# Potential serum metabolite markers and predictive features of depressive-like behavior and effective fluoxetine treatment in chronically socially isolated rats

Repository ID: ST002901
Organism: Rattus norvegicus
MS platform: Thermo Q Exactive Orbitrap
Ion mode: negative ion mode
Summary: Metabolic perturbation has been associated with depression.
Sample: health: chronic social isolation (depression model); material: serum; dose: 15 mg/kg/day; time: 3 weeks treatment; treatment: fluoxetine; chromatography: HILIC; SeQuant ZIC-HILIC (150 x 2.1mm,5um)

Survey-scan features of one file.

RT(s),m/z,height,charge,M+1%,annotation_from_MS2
603,460.992,6.8e5,1,39,
606,215.034,4.6e8,1,7,
606,217.022,1.0e6,-,-,
606,217.019,1.0e6,-,-,
606,397.093,9.7e5,-,-,
606,126.937,8.6e5,-,-,
606,61.988,7.0e5,-,-,
606,117.021,6.6e5,-,-,
606,128.934,6.2e5,-,-,
609,395.096,2.7e6,-,-,
609,339.898,1.8e6,-,-,
609,341.894,1.6e6,-,-,
609,162.078,9.0e5,-,-,
609,172.018,8.6e5,-,-,
609,75.009,8.0e5,-,-,
609,165.041,7.5e5,-,-,
609,360.130,7.3e5,1,15,
612,225.062,1.4e8,1,8,
612,179.057,1.0e8,1,7,
612,71.014,1.2e7,-,-,
612,161.047,1.2e7,-,-,
612,113.026,1.2e7,1,6,
612,119.036,1.1e7,1,4,
612,143.036,6.4e6,-,-,
612,87.009,4.7e6,1,3,
612,269.088,4.5e6,1,12,
612,149.047,2.2e6,1,7,
612,85.030,1.3e6,-,-,
612,177.041,8.8e5,1,4,
612,129.057,7.2e5,-,-,
612,262.013,7.0e5,1,16,
615,89.025,8.6e7,1,3,
615,275.054,2.8e6,-,-,C8H16ClO8-
615,133.015,2.1e6,-,-,
615,207.052,1.6e6,-,-,
615,175.026,1.6e6,-,-,
615,277.051,8.7e5,-,-,
615,92.035,6.8e5,-,-,
615,114.057,6.0e5,-,-,
619,135.031,1.5e7,1,3,
619,231.932,1.1e6,-,-,
619,212.024,6.9e5,-,-,
628,103.041,6.2e5,-,-,
635,118.932,1.2e6,-,-,
639,128.961,9.5e7,1,2,
639,296.882,1.5e7,1,4,
639,380.844,1.3e7,1,6,
639,464.805,9.2e6,1,7,
639,548.766,7.1e6,1,8,
639,212.922,6.8e6,1,3,
639,632.728,4.4e6,1,9,
639,716.690,2.7e6,1,22,
639,91.004,2.0e6,-,-,
639,800.651,1.9e6,1,33,
639,172.987,1.6e6,1,4,
652,243.968,7.6e5,-,-,
652,269.088,6.0e5,-,-,
655,71.014,9.7e5,-,-,
655,75.009,8.5e5,-,-,
658,135.031,6.7e6,1,4,
658,206.104,6.2e6,1,8,
658,146.083,1.5e6,-,-,
658,165.041,1.2e6,1,5,
658,187.110,6.7e5,-,-,
658,166.030,6.2e5,-,-,
661,89.025,5.1e7,-,-,
661,87.009,2.2e6,-,-,
661,103.041,6.2e5,-,-,
668,91.004,2.0e6,-,-,
671,124.009,4.3e7,1,2,
671,191.996,9.5e6,-,-,
671,395.957,5.9e6,-,-,
671,327.970,5.8e6,-,-,
671,463.944,5.1e6,-,-,
671,531.932,3.9e6,-,-,
671,599.919,3.6e6,-,-,
671,259.982,3.4e6,-,-,
671,667.907,3.3e6,-,-,
671,696.390,1.5e6,-,-,
671,130.052,9.4e5,-,-,
674,112.987,2.3e8,1,2,
674,316.948,7.0e7,1,5,
674,248.961,6.6e7,1,5,
674,384.936,5.3e7,1,6,
674,452.923,4.8e7,1,8,
674,180.974,4.7e7,1,4,
674,520.910,3.7e7,1,9,
674,588.898,3.1e7,1,10,
674,656.885,2.4e7,1,11,
674,724.873,1.8e7,1,12,
674,792.861,1.1e7,1,14,
674,157.013,3.4e6,-,-,
674,657.387,1.6e6,1,12,
674,65.435,1.4e6,-,-,
674,602.913,1.1e6,-,-,
674,466.938,1.1e6,1,10,
674,534.925,9.8e5,1,14,
674,72.990,9.7e5,-,-,
674,398.951,8.2e5,1,10,
677,186.039,1.3e7,1,5,
677,322.013,3.9e6,-,-,
677,390.001,3.8e6,-,-,
677,457.988,3.4e6,-,-,
677,254.026,3.0e6,-,-,
677,525.975,2.7e6,-,-,
677,593.963,2.7e6,-,-,
677,661.951,2.4e6,-,-,
677,729.938,1.8e6,-,-,
677,727.406,1.4e6,-,-,
677,780.388,1.0e6,-,-,
677,631.940,1.0e6,-,-,
677,693.412,9.7e5,-,-,
677,795.393,9.1e5,-,-,
677,761.400,8.2e5,-,-,
677,330.963,7.4e5,-,-,
677,670.901,7.1e5,1,12,
677,495.965,6.5e5,-,-,
681,118.052,8.3e6,1,4,
681,112.990,1.1e6,-,-,
681,156.029,7.7e5,-,-,
684,198.050,9.2e6,-,-,
684,130.063,3.5e6,-,-,
684,402.012,3.4e6,-,-,
684,88.041,3.3e6,1,3,
684,469.999,2.9e6,-,-,
684,266.037,2.8e6,-,-,
684,173.094,1.9e6,-,-,
684,733.411,1.2e6,-,-,
684,767.405,1.1e6,2,85,
684,241.081,8.6e5,-,-,
684,699.417,7.9e5,-,-,
684,801.399,6.9e5,-,-,
690,690.879,6.5e6,1,11,
690,758.867,5.5e6,1,14,
690,622.892,5.2e6,1,11,
690,860.848,3.8e6,-,-,
690,826.854,2.3e6,1,16,
690,691.381,1.6e6,2,46,
690,759.369,1.5e6,2,50,
690,827.355,8.3e5,-,-,
690,697.887,7.4e5,-,-,
690,554.904,6.4e5,1,11,
694,725.375,1.5e6,1,10,
694,793.363,1.4e6,1,11,
694,623.393,1.0e6,2,53,
703,146.047,7.2e6,1,5,
703,236.016,5.6e6,-,-,
703,304.003,3.5e6,-,-,
703,168.029,2.9e6,-,-,
703,371.990,2.5e6,-,-,
703,214.034,2.3e6,-,-,
703,439.977,2.0e6,-,-,
703,507.965,1.8e6,-,-,
703,643.940,1.3e6,-,-,
703,575.952,1.3e6,-,-,
703,112.983,9.9e5,-,-,
703,711.928,9.2e5,-,-,
703,718.400,7.0e5,-,-,
707,399.001,9.2e5,-,-,
707,466.988,8.9e5,-,-,
710,89.025,4.6e7,1,3,
710,87.009,1.7e6,-,-,
713,91.004,2.3e6,-,-,
713,112.984,5.9e5,-,-,
716,417.012,5.5e6,1,9,
716,225.062,4.8e6,1,8,
716,484.999,4.1e6,1,12,
716,552.986,3.0e6,-,-,
720,145.063,1.5e8,1,6,
720,213.050,4.4e7,1,6,
720,313.113,2.1e7,1,10,
720,127.053,1.1e7,1,5,
720,281.037,1.0e7,1,7,
720,349.024,6.7e6,1,8,
720,128.037,6.5e6,1,5,
723,257.076,1.6e6,-,-,
723,146.060,1.2e6,-,-,
726,91.004,2.1e6,-,-,
726,87.009,1.8e6,-,-,
726,164.040,1.7e6,-,-,
726,232.026,6.8e5,-,-,
729,199.034,2.3e6,1,5,
729,216.049,7.5e5,-,-,
733,89.025,4.8e7,1,3,
733,131.047,2.3e7,1,4,
733,172.024,6.8e6,1,4,
733,231.060,5.4e6,-,-,
733,258.071,2.9e6,-,-,
733,74.025,2.7e6,-,-,
733,113.037,2.0e6,-,-,
733,108.044,2.0e6,-,-,
733,188.105,1.7e6,-,-,
733,135.031,1.6e6,1,3,
733,195.052,1.5e6,1,7,C6H11O7-
733,114.021,9.8e5,-,-,
733,165.041,7.7e5,1,7,
733,145.099,7.0e5,-,-,
733,240.010,6.2e5,1,4,
736,104.036,3.3e7,-,-,
736,148.063,7.5e5,-,-,
736,92.035,6.1e5,-,-,
739,132.031,1.3e6,1,4,
759,203.068,1.5e6,1,7,
763,91.004,1.9e6,-,-,
763,101.025,6.6e5,-,-,
766,89.025,4.8e7,1,3,
766,131.084,4.5e7,1,6,
766,174.089,3.8e7,1,7,
766,349.184,4.3e6,-,-,
766,242.076,2.3e6,1,7,
766,195.052,1.7e6,1,6,
766,90.028,1.6e6,-,-,
766,135.031,1.5e6,-,-,
766,371.166,1.3e6,-,-,
766,165.041,6.9e5,1,7,
776,90.028,1.5e6,-,-,
783,274.105,2.2e6,1,10,C10H16N3O6-
783,214.049,1.6e6,1,4,C5H13NO6P-
783,135.031,6.9e5,-,-,
786,91.004,1.6e6,-,-,
802,253.050,2.5e6,1,6,
806,87.009,1.5e6,-,-,
812,89.025,4.0e7,-,-,
836,91.004,1.9e6,-,-,
836,201.039,6.0e5,1,7,
839,302.101,1.1e7,1,10,
839,242.080,4.2e6,1,7,
842,92.035,6.1e5,-,-,
845,89.025,4.1e7,1,3,
859,89.025,3.8e7,-,-,
869,91.004,1.9e6,-,-,
892,87.009,1.4e6,-,-,
892,90.028,1.3e6,-,-,
898,158.980,1.4e6,1,2,
898,61.988,6.0e5,-,-,
911,87.009,1.4e6,-,-,
915,91.004,1.5e6,-,-,
921,186.126,1.2e6,1,7,
928,92.035,6.4e5,-,-,
944,90.028,1.3e6,-,-,
951,96.961,1.0e6,-,-,
951,61.988,6.5e5,-,-,
961,91.004,2.3e6,-,-,
964,89.025,4.1e7,-,-,
967,235.926,1.5e6,-,-,
967,231.932,9.4e5,-,-,
970,154.063,6.0e7,1,7,
970,309.132,1.3e6,1,12,
970,110.074,7.3e5,1,5,
970,155.060,6.3e5,1,6,
970,331.114,5.9e5,1,12,
990,173.105,7.1e7,1,6,
990,89.025,4.3e7,1,3,
990,131.084,2.3e7,1,4,
990,183.113,3.5e6,-,-,
990,91.004,3.0e6,1,3,
990,347.216,2.1e6,-,-,
990,156.079,1.7e6,1,6,
990,87.009,1.5e6,-,-,
990,219.110,1.3e6,1,8,
990,393.222,1.3e6,1,14,
990,174.103,1.1e6,1,5,
990,567.333,9.6e5,1,26,
990,241.092,8.5e5,1,6,
990,138.095,7.8e5,-,-,
990,92.035,7.2e5,-,-,
997,168.079,5.3e6,1,7,
1010,225.100,6.7e5,1,8,Carnosine; C9H14N4O3 [M-H]-
1013,89.025,4.1e7,1,3,
1013,145.099,9.1e6,1,7,
1013,112.987,2.1e6,-,-,
1013,87.009,1.5e6,-,-,
1020,89.025,4.0e7,1,3,
1036,131.084,6.6e5,-,-,
1040,92.035,7.3e5,-,-,
1049,89.025,3.9e7,1,3,
1053,112.987,1.9e6,-,-,
1053,87.009,1.3e6,-,-,
1076,87.009,1.3e6,-,-,
1086,91.004,2.3e6,-,-,
1089,307.151,1.9e6,1,13,C12H23N2O7-
1089,92.035,7.6e5,-,-,
1099,89.025,3.9e7,1,3,
1099,112.987,2.0e6,-,-,
1099,87.009,1.3e6,-,-,
1125,112.987,1.7e6,-,-,
1129,89.025,3.5e7,-,-,
1135,112.987,1.8e6,-,-,
1139,89.025,3.6e7,-,-,
1139,91.004,2.2e6,-,-,
1145,92.035,6.5e5,-,-,
1152,89.025,3.6e7,1,3,
1155,87.009,1.3e6,-,-,
1162,92.035,6.6e5,-,-,
1168,89.025,3.7e7,-,-,
1182,89.025,3.4e7,1,3,
1188,87.009,1.2e6,-,-,
1188,92.035,7.7e5,-,-,
1198,174.957,4.2e6,-,-,
1198,90.028,1.1e6,-,-,
1205,87.009,1.3e6,-,-,
1215,92.035,7.3e5,-,-,
1218,91.004,2.1e6,-,-,
1238,89.025,3.5e7,1,3,
1238,92.035,7.6e5,-,-,
1251,91.004,2.4e6,-,-,
1277,91.004,2.1e6,-,-,
1284,89.025,3.4e7,1,3,
1297,87.009,1.2e6,-,-,
1307,89.025,3.3e7,-,-,
1320,87.009,1.2e6,-,-,
1333,91.004,2.3e6,-,-,
1343,92.035,8.0e5,-,-,
1346,89.025,3.3e7,-,-,
1353,91.004,2.5e6,-,-,
1356,89.025,3.3e7,1,3,
1356,87.009,1.2e6,-,-,
1359,112.987,1.8e6,-,-,
1363,87.009,1.2e6,-,-,
1376,146.940,1.1e6,1,2,
1379,190.929,2.8e6,1,2,
1389,89.025,3.3e7,-,-,
1389,87.009,1.3e6,-,-,
1402,160.843,7.0e5,1,2,
1426,89.025,3.3e7,-,-,
1436,91.004,2.5e6,-,-,
1439,89.025,3.2e7,1,4,
1439,92.035,7.9e5,-,-,
1469,91.004,2.4e6,-,-,
1469,170.834,9.4e5,-,-,
1469,168.837,6.2e5,-,-,
1472,89.025,3.3e7,-,-,
1492,112.987,1.5e6,-,-,
1492,160.843,8.7e5,-,-,
1496,90.028,1.1e6,-,-,
1512,87.009,1.2e6,-,-,
1512,162.840,9.6e5,-,-,
1512,160.843,9.4e5,-,-,
1529,92.035,6.1e5,-,-,
1535,61.988,6.0e5,-,-,
1542,160.843,9.9e5,-,-,
1549,91.004,2.1e6,-,-,
1549,87.009,1.0e6,-,-,
1549,92.035,6.4e5,-,-,
1559,92.035,6.4e5,-,-,
1565,87.009,9.7e5,-,-,
1575,89.025,2.6e7,-,-,
1575,91.004,1.7e6,-,-,
1579,87.009,1.0e6,-,-,
1602,89.025,2.4e7,-,-,
1602,160.843,1.3e6,-,-,
1606,89.025,2.4e7,-,-,
1622,91.004,1.5e6,-,-,
1629,87.009,8.5e5,-,-,
1632,160.843,1.7e6,-,-,
1632,162.840,1.6e6,1,3,
1632,187.862,1.0e6,-,-,
1632,189.859,6.9e5,1,3,
1639,89.025,2.3e7,1,4,
1639,87.009,8.2e5,-,-,
1646,89.025,2.4e7,1,3,
1649,160.843,1.6e6,1,3,
1662,89.025,2.1e7,-,-,
1669,89.025,2.1e7,-,-,
1669,87.009,7.7e5,-,-,
1682,90.028,6.1e5,-,-,
1713,91.004,9.4e5,-,-,
1713,87.009,6.1e5,-,-,
1716,89.025,1.7e7,1,3,
1723,197.809,7.2e5,-,-,
1747,61.988,6.1e5,-,-,
1795,89.025,9.6e6,1,3,
1798,61.988,8.1e5,-,-,
1802,89.025,1.3e7,1,2,
1851,89.025,9.0e6,1,0,
1862,89.025,9.6e6,1,3,
1862,61.988,8.5e5,-,-,
1880,89.025,8.9e6,-,-,
1890,61.988,8.3e5,-,-,
1897,61.988,9.4e5,-,-,
1908,61.988,8.7e5,-,-,
1940,61.988,1.1e6,-,-,
1972,61.988,1.1e6,-,-,
